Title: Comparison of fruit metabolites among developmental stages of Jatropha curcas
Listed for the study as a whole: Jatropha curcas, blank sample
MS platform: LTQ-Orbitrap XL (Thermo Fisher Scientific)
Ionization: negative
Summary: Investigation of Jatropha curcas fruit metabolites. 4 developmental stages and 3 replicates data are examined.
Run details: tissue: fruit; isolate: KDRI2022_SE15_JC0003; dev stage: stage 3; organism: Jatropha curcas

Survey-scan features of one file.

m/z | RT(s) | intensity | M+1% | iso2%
587.123 | 851 | 7.7e6 | 24 | 4
687.139 | 851 | 1.9e6 | 29 | 6
169.014 | 852 | 1.6e7 | - | -
413.071 | 852 | 4.8e6 | 15 | 2
513.087 | 854 | 1.5e6 | 21 | -
169.014 | 857 | 6.0e7 | 8 | 1
339.035 | 857 | 1.7e7 | 14 | 2
518.122 | 857 | 6.5e6 | 20 | 3
125.024 | 857 | 5.9e6 | 6 | -
388.983 | 857 | 1.3e6 | 14 | 59
581.044 | 862 | 1.6e6 | 19 | -
411.023 | 865 | 6.1e7 | 14 | 4
241.002 | 865 | 1.9e6 | 6 | 4
823.053 | 865 | 1.9e6 | 29 | 6
868.111 | 867 | 1.0e6 | 26 | -
161.045 | 874 | 3.0e6 | - | -
487.108 | 877 | 5.1e6 | 17 | 2
875.324 | 886 | 9.4e5 | - | -
162.953 | 893 | 1.2e6 | - | -
113.024 | 896 | 1.0e6 | - | -
831.087 | 900 | 1.9e6 | 33 | 10
218.103 | 905 | 7.6e6 | 8 | 1
437.213 | 905 | 1.0e6 | 15 | -
567.211 | 905 | 9.4e5 | 27 | -
331.066 | 914 | 1.7e7 | 14 | 1
680.175 | 914 | 2.6e6 | 27 | 5
169.014 | 914 | 2.3e6 | 5 | -
377.072 | 914 | 2.1e6 | 13 | -
663.140 | 914 | 2.1e6 | 25 | -
551.035 | 914 | 1.2e6 | 21 | 59
367.043 | 914 | 1.1e6 | 11 | 33
483.077 | 917 | 1.3e6 | 20 | 3
797.176 | 917 | 1.0e6 | 36 | 9
759.197 | 928 | 3.4e6 | 31 | 9
131.035 | 930 | 2.8e6 | - | -
817.072 | 930 | 1.7e6 | - | -
831.087 | 935 | 1.7e6 | 32 | 11
483.076 | 940 | 1.4e6 | 21 | -
348.101 | 946 | 6.2e6 | 16 | -
394.107 | 946 | 1.2e6 | - | -
351.071 | 949 | 1.3e6 | 14 | -
153.019 | 949 | 9.6e5 | - | -
179.056 | 951 | 1.2e7 | - | -
113.024 | 951 | 1.1e6 | - | -
161.045 | 954 | 3.3e6 | - | -
759.197 | 954 | 1.5e6 | 36 | 11
315.071 | 958 | 1.1e6 | 12 | -
207.051 | 963 | 4.7e6 | - | -
179.056 | 972 | 1.2e7 | - | -
299.077 | 974 | 1.2e6 | 13 | -
218.962 | 976 | 6.4e6 | - | -
220.959 | 976 | 4.1e6 | - | -
697.210 | 976 | 1.3e6 | - | -
568.070 | 976 | 1.3e6 | 25 | -
528.164 | 976 | 1.1e6 | - | -
483.076 | 982 | 2.2e7 | 22 | 3
627.155 | 982 | 8.5e5 | 20 | -
331.066 | 984 | 2.6e6 | 12 | -
832.185 | 984 | 9.8e5 | 32 | 7
184.061 | 991 | 8.3e5 | 7 | -
161.045 | 993 | 3.2e6 | - | -
206.045 | 996 | 8.8e5 | - | -
353.087 | 1002 | 5.3e6 | 15 | -
161.045 | 1009 | 3.0e6 | - | -
483.076 | 1012 | 1.5e6 | 20 | 3
799.061 | 1014 | 2.3e6 | 33 | -
160.956 | 1017 | 1.7e6 | - | -
207.059 | 1017 | 1.4e6 | 9 | -
651.180 | 1021 | 9.9e5 | 63 | -
497.129 | 1024 | 5.6e6 | 21 | 2
451.123 | 1024 | 3.8e6 | 20 | -
1011.254 | 1024 | 1.8e6 | 59 | 16
597.144 | 1026 | 1.6e7 | 28 | 5
198.077 | 1028 | 1.3e6 | 8 | -
395.155 | 1030 | 8.4e5 | 13 | -
179.056 | 1033 | 1.1e7 | - | -
949.187 | 1033 | 8.8e5 | 39 | 10
645.129 | 1036 | 1.6e6 | 29 | 6
483.076 | 1038 | 2.9e7 | 21 | 3
967.161 | 1038 | 1.4e6 | 40 | 14
519.053 | 1038 | 1.2e6 | 21 | 36
832.186 | 1040 | 1.3e6 | 39 | 8
627.566 | 1045 | 2.1e6 | 54 | -
577.133 | 1047 | 2.5e6 | 28 | 6
987.093 | 1047 | 1.4e6 | 53 | 18
329.087 | 1047 | 1.2e6 | 16 | -
618.560 | 1052 | 6.3e6 | 48 | -
1256.139 | 1052 | 3.4e6 | 59 | 22
723.191 | 1054 | 2.2e6 | 35 | 10
425.165 | 1054 | 1.2e6 | 17 | -
769.197 | 1054 | 8.8e5 | 41 | -
675.191 | 1055 | 8.3e5 | 38 | 9
323.134 | 1061 | 5.4e6 | 10 | -
985.077 | 1063 | 1.1e6 | 44 | -
807.087 | 1066 | 1.2e6 | 37 | 11
465.102 | 1068 | 2.0e6 | 18 | -
293.123 | 1078 | 2.1e6 | 9 | -
179.056 | 1080 | 1.1e7 | - | -
649.066 | 1080 | 3.0e6 | 27 | 6
631.056 | 1080 | 1.4e6 | 25 | -
635.087 | 1086 | 1.4e6 | 26 | 6
179.056 | 1091 | 1.0e7 | - | -
723.191 | 1092 | 2.0e6 | 36 | 8
581.149 | 1096 | 1.6e7 | 26 | 4
869.249 | 1096 | 4.6e6 | 40 | 11
1125.088 | 1096 | 2.2e6 | 53 | 19
915.254 | 1096 | 9.2e5 | 43 | 18
436.087 | 1101 | 3.4e6 | 18 | -
575.030 | 1101 | 1.9e6 | 48 | -
1151.068 | 1101 | 1.8e6 | 52 | 15
463.181 | 1101 | 1.2e6 | 19 | -
325.092 | 1101 | 1.0e6 | 12 | -
371.098 | 1101 | 8.4e5 | 17 | -
163.040 | 1104 | 3.6e6 | - | -
465.103 | 1104 | 1.7e6 | 23 | -
191.056 | 1104 | 1.0e6 | 7 | -
919.249 | 1104 | 8.9e5 | 41 | 14
803.202 | 1106 | 1.3e6 | 37 | 11
337.092 | 1108 | 5.4e7 | 17 | 1
675.191 | 1108 | 3.4e7 | 35 | 6
987.166 | 1108 | 2.1e6 | 47 | 13
517.155 | 1108 | 1.4e6 | 24 | 4
163.040 | 1109 | 6.4e6 | 9 | -
686.201 | 1111 | 2.1e6 | 31 | 6
631.056 | 1111 | 9.2e5 | 35 | 7
649.066 | 1113 | 5.4e6 | 25 | 6
179.056 | 1118 | 1.2e7 | - | -
161.045 | 1120 | 3.1e6 | - | -
568.070 | 1123 | 8.3e5 | 27 | 64
633.071 | 1125 | 2.6e6 | 28 | -
160.956 | 1125 | 1.6e6 | - | -
394.107 | 1125 | 9.2e5 | - | -
179.056 | 1127 | 1.2e7 | - | -
161.045 | 1127 | 3.2e6 | - | -
207.059 | 1127 | 1.0e6 | - | -
1165.082 | 1132 | 1.8e6 | 52 | 21
582.037 | 1134 | 9.5e5 | 56 | -
579.134 | 1137 | 1.0e7 | 26 | 4
335.077 | 1139 | 8.9e6 | 15 | 1
289.071 | 1139 | 7.4e6 | 15 | 1
579.149 | 1139 | 1.7e6 | 26 | 25
869.212 | 1139 | 1.1e6 | 38 | 13
325.048 | 1139 | 9.3e5 | 11 | 28
1109.094 | 1140 | 5.8e6 | 47 | 15
638.180 | 1140 | 1.7e6 | 31 | 6
554.043 | 1140 | 1.4e6 | 51 | -
509.040 | 1140 | 9.2e5 | 25 | 61
325.092 | 1142 | 1.1e6 | 15 | -
179.056 | 1144 | 1.1e7 | - | -
207.059 | 1144 | 8.6e5 | - | -
179.056 | 1147 | 1.1e7 | - | -
481.134 | 1149 | 2.4e7 | 24 | 2
435.129 | 1149 | 1.5e7 | 21 | 2
367.103 | 1149 | 7.3e6 | 16 | 1
803.238 | 1149 | 4.0e6 | 40 | 11
471.105 | 1149 | 1.9e6 | 20 | 29
871.265 | 1151 | 5.7e6 | 37 | 11
784.238 | 1151 | 2.3e6 | 40 | 8
655.098 | 1151 | 1.5e6 | 31 | 65
965.052 | 1152 | 1.5e6 | 44 | 14
635.087 | 1156 | 1.8e7 | 30 | 5
1269.120 | 1157 | 9.7e5 | 123 | -
987.049 | 1160 | 1.1e6 | 49 | 26
951.072 | 1162 | 1.1e8 | 45 | 14
1427.112 | 1164 | 9.3e6 | 175 | -
951.574 | 1165 | 7.6e6 | 23 | 2
475.032 | 1167 | 6.9e6 | 43 | -
466.027 | 1167 | 1.1e6 | 45 | -
1030.083 | 1172 | 2.4e6 | 98 | -
959.070 | 1172 | 2.0e6 | 87 | -
1109.093 | 1174 | 3.0e7 | 52 | 14
967.067 | 1174 | 1.9e7 | 43 | 11
554.043 | 1174 | 6.7e6 | 48 | -
483.030 | 1174 | 3.8e6 | 44 | -
1038.081 | 1174 | 2.2e6 | 88 | -
1109.595 | 1174 | 1.9e6 | 30 | -
967.569 | 1174 | 9.4e5 | 24 | -
179.056 | 1178 | 9.4e6 | - | -
1127.104 | 1182 | 6.1e6 | 47 | 16
563.048 | 1183 | 1.7e6 | 44 | -
183.030 | 1183 | 1.4e6 | - | -
161.045 | 1185 | 2.7e6 | - | -
635.088 | 1187 | 1.8e6 | 26 | 5
179.056 | 1188 | 1.0e7 | - | -
983.098 | 1190 | 8.4e5 | 48 | 13
532.138 | 1191 | 3.5e6 | 19 | 4
402.999 | 1191 | 1.6e6 | 12 | 60
183.030 | 1193 | 3.7e7 | 9 | 1
563.139 | 1193 | 1.8e7 | 27 | 4
367.066 | 1193 | 3.5e6 | 15 | -
1133.094 | 1198 | 1.6e6 | 46 | 22
603.134 | 1199 | 2.5e7 | 32 | 6
161.045 | 1203 | 2.6e6 | - | -
179.056 | 1206 | 1.1e7 | - | -
987.093 | 1206 | 9.8e5 | 46 | 15
475.032 | 1208 | 4.9e6 | 49 | -
466.027 | 1208 | 2.6e6 | 39 | -
484.038 | 1208 | 1.9e6 | 50 | -
969.083 | 1210 | 2.1e7 | 44 | 11
933.061 | 1213 | 1.4e6 | 50 | 17
